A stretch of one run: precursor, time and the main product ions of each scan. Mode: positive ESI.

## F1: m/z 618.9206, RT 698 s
Ion m/z | Int.
----- | -----
540.002 | 100
477.989 | 50
393.975 | 41
558.020 | 30
415.973 | 30
90.977 | 22
455.987 | 21
237.985 | 20
413.975 | 20
158.961 | 19
615.573 | 19
317.876 | 18
331.958 | 18
295.900 | 16
616.587 | 16
173.990 | 16

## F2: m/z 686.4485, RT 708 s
Ion m/z | Int.
----- | -----
686.449 | 100
368.956 | 9
317.878 | 9
295.894 | 8
158.965 | 7
195.972 | 6
386.958 | 6
476.941 | 5
670.789 | 5

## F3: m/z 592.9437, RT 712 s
Ion m/z | Int.
----- | -----
310.310 | 100
368.952 | 31
327.336 | 29
311.314 | 21
309.328 | 15
263.959 | 13
195.971 | 11
436.942 | 11
386.959 | 11
213.983 | 8
328.337 | 8
295.899 | 7
331.945 | 5

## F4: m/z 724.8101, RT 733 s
Ion m/z | Int.
----- | -----
724.810 | 100
295.897 | 16
709.808 | 16
685.443 | 9

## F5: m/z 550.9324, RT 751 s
Ion m/z | Int.
----- | -----
296.304 | 100

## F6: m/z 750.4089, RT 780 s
Ion m/z | Int.
----- | -----
709.382 | 100
711.381 | 39
710.384 | 32
712.378 | 20
317.876 | 6
295.898 | 4
541.927 | 4
408.946 | 3

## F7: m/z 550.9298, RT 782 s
Ion m/z | Int.
----- | -----
237.979 | 100

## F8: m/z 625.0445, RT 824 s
Ion m/z | Int.
----- | -----
622.029 | 100
623.032 | 18
540.005 | 11
477.990 | 5
558.016 | 4
475.993 | 3
455.987 | 2
393.970 | 2
415.972 | 2
541.010 | 2
413.977 | 1
331.953 | 1

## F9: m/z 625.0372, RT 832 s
Ion m/z | Int.
----- | -----
622.028 | 100
623.031 | 18
540.005 | 11
558.016 | 4
477.987 | 4
475.993 | 2
455.987 | 2
393.969 | 2
413.976 | 2
541.006 | 2
415.971 | 1
331.953 | 1
351.960 | 1

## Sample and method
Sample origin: Coffea arabica
Acquired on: maXis
Study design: Coffee products (ground, whole-bean and brewed) were profiled by untargeted LC-MS/MS as part of a food metabolomics class project. The design compares solid coffee extracts with brewed liquid coffee extracts across commercial products.
Preparation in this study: Solid coffee extracted in ethanol-water 19:1, brewed coffee in ethanol-water 9:1 (FoodOmics protocol); sulfadimethoxine internal standard; C18 reverse-phase UHPLC, Bruker maXis Impact HD, ESI positive, MS/MS.
Extract: ethanol-water (19:1)
Coffee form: ground
Method: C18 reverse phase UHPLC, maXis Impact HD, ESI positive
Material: solid coffee (ground or whole beans)
Latitude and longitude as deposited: 32.87 N, 117.23 W
Project: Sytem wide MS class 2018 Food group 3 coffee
